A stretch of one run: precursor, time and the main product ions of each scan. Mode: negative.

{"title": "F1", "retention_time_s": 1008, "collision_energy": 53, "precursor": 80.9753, "peaks": [[51.1928,100.0],[54.4435,74.6],[56.1291,74.8]]}

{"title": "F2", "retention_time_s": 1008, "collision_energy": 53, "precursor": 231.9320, "peaks": [[53.0010,15.9],[61.9883,27.5],[67.9301,14.4],[99.9267,100.0],[115.9220,30.2],[153.0274,16.0],[202.8756,19.0],[221.0696,21.7]]}

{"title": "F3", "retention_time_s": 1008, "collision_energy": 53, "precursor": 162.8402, "peaks": [[55.4792,20.1],[61.9885,36.8],[65.0599,19.6],[90.2490,19.8],[162.8401,100.0]]}

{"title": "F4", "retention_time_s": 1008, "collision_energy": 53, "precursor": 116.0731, "peaks": [[52.4934,38.0],[52.6467,38.4],[53.8222,39.9],[56.4052,37.7],[68.3883,48.0],[71.2447,38.8],[91.9897,53.3],[101.5231,47.2],[116.0730,100.0]]}

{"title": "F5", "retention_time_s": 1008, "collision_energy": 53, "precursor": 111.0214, "peaks": [[60.8641,18.7],[76.2077,22.5],[78.9594,65.5],[88.7921,20.8],[111.0215,100.0]]}

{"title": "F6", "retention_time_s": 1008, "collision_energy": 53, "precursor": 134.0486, "peaks": [[61.0859,10.2],[91.9914,20.7],[92.0263,11.3],[107.0376,40.1],[108.9756,10.0],[134.0486,100.0]]}

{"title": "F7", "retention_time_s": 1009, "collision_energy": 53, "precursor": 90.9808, "peaks": [[50.9552,95.5],[51.5916,93.3],[51.7321,100.0],[53.8695,95.4],[58.0028,96.0]]}

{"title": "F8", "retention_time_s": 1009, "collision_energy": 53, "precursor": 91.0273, "peaks": [[52.1835,77.0],[57.0088,97.1],[66.8775,91.8],[68.5370,79.8],[72.2534,100.0],[76.5850,90.7],[77.0558,91.3]]}

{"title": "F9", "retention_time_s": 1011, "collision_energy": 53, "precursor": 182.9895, "peaks": [[68.9959,100.0],[112.9871,25.4]]}

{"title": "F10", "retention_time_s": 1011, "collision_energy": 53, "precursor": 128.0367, "peaks": [[50.1876,6.5],[67.5803,8.6],[86.7235,8.8],[107.3552,8.4],[128.0367,100.0]]}

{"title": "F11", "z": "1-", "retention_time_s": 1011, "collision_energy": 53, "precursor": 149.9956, "peaks": [[74.0821,66.2],[106.0060,80.6],[113.8818,83.7],[116.0277,81.6],[149.9958,100.0]]}

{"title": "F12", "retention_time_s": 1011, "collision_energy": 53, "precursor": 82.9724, "peaks": [[61.3845,100.0]]}

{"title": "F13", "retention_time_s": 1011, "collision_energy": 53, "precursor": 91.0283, "peaks": [[63.7857,91.1],[64.0094,83.8],[67.2435,100.0],[80.1366,94.4]]}

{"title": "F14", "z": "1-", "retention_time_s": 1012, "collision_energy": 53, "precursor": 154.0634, "peaks": [[52.2514,57.3],[65.1408,67.2],[69.8430,58.9],[91.9925,95.3],[93.0466,100.0],[127.4652,69.3]]}

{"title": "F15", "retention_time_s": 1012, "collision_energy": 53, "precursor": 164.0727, "peaks": [[60.4107,47.2],[61.7088,45.9],[64.6529,44.9],[91.9916,100.0],[147.0470,65.4],[150.8354,54.2]]}

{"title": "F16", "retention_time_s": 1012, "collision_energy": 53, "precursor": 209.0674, "peaks": [[60.9285,45.8],[91.9932,100.0],[117.9254,57.1],[126.9320,58.0],[153.1567,50.0]]}

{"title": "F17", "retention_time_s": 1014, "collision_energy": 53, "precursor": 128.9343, "peaks": [[56.6188,19.7],[62.0543,20.7],[75.3773,23.5],[84.9437,100.0],[91.9915,34.9]]}

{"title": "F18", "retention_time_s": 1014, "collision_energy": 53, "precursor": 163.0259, "peaks": [[50.9716,31.8],[61.9887,100.0],[72.0343,33.9],[91.9925,41.8]]}

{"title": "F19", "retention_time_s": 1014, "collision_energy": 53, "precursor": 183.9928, "peaks": [[68.9959,100.0],[69.9993,39.4],[91.9932,18.2],[112.9871,13.8],[113.9907,18.1]]}

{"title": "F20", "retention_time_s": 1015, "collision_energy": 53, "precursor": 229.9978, "peaks": [[61.9882,11.2],[68.9959,100.0],[69.9993,32.2],[91.9901,9.8],[112.9871,15.7],[113.9902,16.4],[183.9924,8.3]]}

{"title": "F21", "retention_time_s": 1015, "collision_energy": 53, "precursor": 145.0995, "peaks": [[64.4778,40.5],[97.8190,55.0],[105.1249,56.5],[111.1238,47.5],[118.2846,49.2],[145.0993,100.0]]}

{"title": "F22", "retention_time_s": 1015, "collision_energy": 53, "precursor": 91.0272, "peaks": [[54.6114,91.1],[65.7602,95.9],[80.5341,100.0]]}

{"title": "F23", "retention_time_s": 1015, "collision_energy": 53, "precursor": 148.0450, "peaks": [[61.8099,81.5],[70.5625,87.8],[78.2173,100.0]]}

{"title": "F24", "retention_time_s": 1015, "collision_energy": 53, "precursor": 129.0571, "peaks": [[69.1748,32.7],[75.7197,27.3],[80.2981,25.1],[84.9438,100.0],[93.0203,26.7]]}

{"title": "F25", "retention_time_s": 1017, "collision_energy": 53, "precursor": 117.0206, "peaks": [[64.9668,13.0],[73.0297,100.0],[99.9271,19.8],[117.0207,30.9]]}

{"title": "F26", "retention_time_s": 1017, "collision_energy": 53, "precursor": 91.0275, "peaks": [[55.6043,100.0],[59.3134,83.6]]}

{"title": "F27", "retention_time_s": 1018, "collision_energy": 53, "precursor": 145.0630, "peaks": [[81.0477,81.5],[91.9897,89.4],[101.0734,76.8],[133.9787,100.0]]}

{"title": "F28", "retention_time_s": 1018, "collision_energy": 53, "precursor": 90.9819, "peaks": [[57.6540,75.9],[63.1937,70.6],[64.9022,71.1],[68.5879,100.0],[79.6267,80.3],[87.0886,75.8]]}

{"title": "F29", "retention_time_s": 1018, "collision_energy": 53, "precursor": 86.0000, "peaks": [[74.8613,27.4],[86.0001,100.0]]}

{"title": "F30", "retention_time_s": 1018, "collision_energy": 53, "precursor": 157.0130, "peaks": [[69.0223,46.6],[78.0118,55.3],[86.0008,53.3],[89.0251,100.0],[91.9912,95.1]]}

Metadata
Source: Mus musculus
MS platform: Thermo Q Exactive Orbitrap
Study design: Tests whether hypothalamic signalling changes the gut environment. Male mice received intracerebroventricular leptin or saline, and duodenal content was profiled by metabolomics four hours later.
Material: duodenum intestinal content
Treatment: vehicle (saline)
Time: 4 h after injection
Run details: treatment group: Vehicle; sample source: Intestinal content
Data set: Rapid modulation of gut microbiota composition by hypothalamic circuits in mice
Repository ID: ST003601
